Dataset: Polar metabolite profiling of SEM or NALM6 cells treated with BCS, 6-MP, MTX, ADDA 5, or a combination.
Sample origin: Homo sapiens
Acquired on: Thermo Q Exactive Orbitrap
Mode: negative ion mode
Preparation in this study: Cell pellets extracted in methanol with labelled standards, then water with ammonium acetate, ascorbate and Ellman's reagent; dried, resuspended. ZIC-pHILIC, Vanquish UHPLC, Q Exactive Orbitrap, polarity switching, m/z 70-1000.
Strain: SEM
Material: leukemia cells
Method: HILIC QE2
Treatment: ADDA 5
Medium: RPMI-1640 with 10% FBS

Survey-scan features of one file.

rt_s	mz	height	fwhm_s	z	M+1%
674	291.083	9.1e5	29	-	-
674	71.014	3.3e5	40	-	-
674	135.048	2.7e5	10	-	-
674	135.040	2.5e5	9	-	-
674	438.022	2.3e5	34	-	-
674	362.052	1.6e5	5	-	-
674	423.248	1.5e5	9	-	-
674	424.055	1.5e5	15	-	-
675	257.981	1.4e6	3	1	11
675	135.038	4.5e5	16	-	-
675	104.036	2.6e5	13	-	-
675	138.987	2.5e5	7	-	-
675	334.041	2.3e5	11	-	-
675	307.989	2.1e5	3	-	-
675	422.792	1.6e5	13	-	-
675	397.965	1.4e5	4	-	-
675	276.987	1.4e5	4	-	-
677	319.044	1.8e5	15	-	-
677	135.027	8.9e5	6	-	-
677	362.084	5.3e5	31	1	15
677	363.038	3.9e5	18	1	16
677	378.037	2.8e5	30	-	-
677	380.064	1.5e5	32	-	-
677	292.087	1.5e5	10	-	-
678	352.041	1.6e5	40	-	-
678	309.046	3.3e5	13	1	15
678	261.073	2.5e5	15	-	-
678	333.058	1.5e5	15	-	-
678	234.062	1.5e5	10	-	-
678	422.786	1.3e5	16	-	-
680	175.037	1.4e6	12	1	5
680	335.073	1.1e6	14	1	13
680	368.008	7.3e5	13	1	18
680	317.015	3.4e5	12	1	15
680	267.036	1.5e5	15	-	-
680	135.015	1.4e5	7	-	-
680	88.040	1.3e5	12	-	-
681	357.970	5.6e5	15	1	14
681	132.032	2.1e6	12	-	-
681	241.012	4.9e5	11	-	-
